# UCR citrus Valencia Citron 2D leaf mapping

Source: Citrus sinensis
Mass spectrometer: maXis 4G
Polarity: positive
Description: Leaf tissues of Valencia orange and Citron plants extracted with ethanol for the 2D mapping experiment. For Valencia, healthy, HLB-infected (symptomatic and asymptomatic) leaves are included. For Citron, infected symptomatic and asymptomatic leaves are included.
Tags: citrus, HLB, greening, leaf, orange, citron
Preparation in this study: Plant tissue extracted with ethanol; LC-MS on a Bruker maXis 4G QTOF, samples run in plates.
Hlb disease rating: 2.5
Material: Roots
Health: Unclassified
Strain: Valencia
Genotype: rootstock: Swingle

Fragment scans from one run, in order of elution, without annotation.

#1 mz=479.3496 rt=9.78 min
479.349 [1.000]
476.275 [0.065]
455.129 [0.078]
441.300 [0.052]
437.358 [0.063]
407.286 [0.057]
407.254 [0.073]
400.260 [0.050]
394.203 [0.060]
354.321 [0.070]
337.108 [0.050]
333.002 [0.050]
326.854 [0.057]
300.101 [0.050]
294.124 [0.050]
288.026 [0.060]
269.072 [0.057]
268.128 [0.057]
255.173 [0.060]
252.173 [0.154]
251.066 [0.298]
241.065 [0.055]
235.132 [0.052]
230.886 [0.063]
226.043 [0.070]
225.059 [0.060]
213.055 [0.097]
201.112 [0.065]
198.124 [0.063]
190.061 [0.089]
176.002 [0.050]
171.000 [0.050]
156.951 [0.052]
137.095 [0.050]
131.083 [0.070]
95.082 [0.050]

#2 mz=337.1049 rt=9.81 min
337.105 [1.000]
335.298 [0.060]
335.252 [0.160]
335.170 [0.068]
335.132 [0.040]
319.285 [0.070]
307.265 [0.078]
299.242 [0.075]
298.928 [0.060]
297.864 [0.103]
292.832 [0.043]
290.897 [0.043]
289.253 [0.085]
278.899 [0.033]
264.166 [0.055]
255.946 [0.045]
241.050 [0.040]
230.937 [0.075]
228.057 [0.055]
196.995 [0.053]
174.132 [0.060]
165.131 [0.073]
137.130 [0.038]
128.060 [0.065]
112.122 [0.070]
109.098 [0.053]
97.096 [0.045]

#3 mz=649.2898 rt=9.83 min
649.291 [1.000]
635.159 [0.055]
603.255 [0.201]
466.178 [0.085]
436.130 [0.067]
421.316 [0.065]
421.151 [0.105]
420.142 [0.164]
405.121 [0.053]
390.104 [0.060]
368.255 [0.052]
349.142 [0.064]
340.122 [0.311]
339.113 [0.151]
338.102 [0.272]
337.104 [0.085]
333.165 [0.052]
324.085 [0.144]
311.106 [0.065]
310.174 [0.110]
310.111 [0.202]
308.055 [0.064]
298.064 [0.070]
284.061 [0.065]
283.047 [0.069]
280.170 [0.246]
272.053 [0.080]
271.090 [0.060]
267.153 [0.069]
266.152 [0.099]
264.145 [0.095]
252.064 [0.055]
244.039 [0.065]
236.146 [0.069]
181.090 [0.070]
97.065 [0.080]

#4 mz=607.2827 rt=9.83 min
607.276 [0.668]
605.265 [0.565]
589.270 [0.115]
588.258 [0.070]
587.248 [0.114]
390.138 [0.056]
349.134 [0.044]
340.106 [0.122]
339.107 [0.378]
338.102 [1.000]
338.043 [0.053]
325.095 [0.052]
311.112 [0.099]
310.109 [0.557]
308.097 [0.071]
297.105 [0.067]
296.055 [0.052]
284.053 [0.077]
252.176 [0.052]
250.159 [0.043]
234.132 [0.043]
233.122 [0.062]
158.962 [0.043]

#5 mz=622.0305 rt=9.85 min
622.030 [1.000]
587.243 [0.054]
578.809 [0.060]
574.217 [0.050]
565.016 [0.041]
540.007 [0.071]
505.344 [0.068]
478.011 [0.054]
475.998 [0.070]
442.117 [0.068]
413.982 [0.052]
393.966 [0.050]
390.208 [0.042]
389.213 [0.052]
379.063 [0.054]
365.135 [0.041]
349.017 [0.044]
343.163 [0.054]
339.102 [0.075]
338.095 [0.075]
326.109 [0.070]
305.048 [0.041]
290.945 [0.054]
289.941 [0.046]
257.085 [0.052]
250.134 [0.042]
249.195 [0.046]
244.092 [0.077]
243.944 [0.039]
243.063 [0.044]
232.111 [0.041]
215.032 [0.042]
200.111 [0.046]
167.937 [0.054]
150.088 [0.050]
85.097 [0.039]

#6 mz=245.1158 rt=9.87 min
245.117 [1.000]
243.234 [0.053]
243.108 [0.060]
229.089 [0.114]
226.955 [0.070]
221.153 [0.134]
219.077 [0.060]
213.052 [0.117]
212.133 [0.060]
206.136 [0.060]
201.086 [0.070]
201.055 [0.090]
189.047 [0.174]
188.071 [0.167]
174.066 [0.070]
165.021 [0.107]
162.002 [0.074]
131.049 [0.184]
130.046 [0.070]
124.085 [0.171]
124.048 [0.067]
116.057 [0.074]
107.966 [0.070]

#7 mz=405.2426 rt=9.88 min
405.241 [0.405]
403.190 [1.000]
394.865 [0.090]
391.702 [0.065]
374.392 [0.081]
337.179 [0.303]
335.961 [0.073]
335.165 [0.081]
297.156 [0.067]
287.074 [0.067]
283.136 [0.062]
282.128 [0.115]
281.122 [0.157]
273.061 [0.062]
270.120 [0.171]
269.092 [0.067]
259.101 [0.104]
256.107 [0.132]
255.103 [0.458]
243.099 [0.098]
242.121 [0.062]
233.939 [0.065]
229.083 [0.070]
227.074 [0.065]
212.081 [0.073]
203.073 [0.115]
189.056 [0.792]
184.118 [0.096]
182.110 [0.101]
163.147 [0.253]
132.050 [0.070]
128.946 [0.073]
123.116 [0.076]
95.087 [0.073]
83.088 [0.059]
81.073 [0.079]

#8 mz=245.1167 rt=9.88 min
245.119 [1.000]
243.190 [0.035]
241.907 [0.038]
238.879 [0.030]
237.033 [0.104]
233.901 [0.068]
224.156 [0.071]
221.146 [0.086]
203.145 [0.091]
202.996 [0.051]
192.912 [0.033]
190.058 [0.053]
189.127 [0.040]
189.053 [0.321]
170.074 [0.088]
162.088 [0.058]
159.043 [0.109]
154.002 [0.051]
131.049 [0.061]
124.086 [0.061]

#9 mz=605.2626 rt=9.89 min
605.266 [0.641]
590.276 [0.080]
589.257 [0.089]
588.254 [0.085]
587.317 [0.111]
587.254 [0.254]
559.231 [0.082]
547.222 [0.072]
498.220 [0.078]
489.273 [0.074]
354.133 [0.064]
349.142 [0.080]
341.129 [0.060]
340.120 [0.146]
339.104 [0.231]
338.103 [1.000]
335.120 [0.072]
325.124 [0.085]
312.089 [0.066]
311.108 [0.183]
310.106 [0.452]
272.053 [0.091]
268.058 [0.111]
264.132 [0.062]
259.042 [0.058]
257.043 [0.068]
256.056 [0.056]
255.053 [0.064]
254.210 [0.068]
250.161 [0.219]
234.247 [0.058]
234.137 [0.078]
206.068 [0.056]
194.097 [0.082]
178.093 [0.060]
139.055 [0.056]

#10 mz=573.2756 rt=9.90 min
381.197 [0.041]
324.128 [0.122]
308.095 [0.049]
251.163 [0.194]
250.160 [1.000]
235.135 [0.113]
234.126 [0.072]
220.112 [0.054]

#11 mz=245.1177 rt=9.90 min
245.121 [1.000]
243.098 [0.084]
240.926 [0.079]
238.878 [0.094]
232.915 [0.099]
231.101 [0.109]
203.988 [0.129]
202.059 [0.119]
189.054 [0.564]
176.138 [0.144]
176.049 [0.054]
175.047 [0.163]
164.975 [0.114]
145.064 [0.188]
133.973 [0.129]
131.047 [0.129]

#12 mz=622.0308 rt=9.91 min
622.024 [1.000]
619.295 [0.055]
601.457 [0.078]
567.225 [0.078]
560.627 [0.058]
540.000 [0.108]
521.823 [0.081]
504.771 [0.062]
500.177 [0.074]
499.180 [0.085]
477.915 [0.055]
475.995 [0.168]
443.121 [0.099]
431.107 [0.081]
381.208 [0.134]
377.173 [0.053]
370.884 [0.065]
338.106 [0.203]
337.121 [0.055]
331.928 [0.065]
329.958 [0.062]
314.140 [0.060]
313.148 [0.071]
307.954 [0.074]
298.296 [0.062]
296.068 [0.055]
285.967 [0.065]
283.039 [0.060]
270.045 [0.055]
269.070 [0.053]
257.080 [0.235]
246.921 [0.120]
243.093 [0.065]
213.114 [0.076]
184.113 [0.060]
124.063 [0.062]
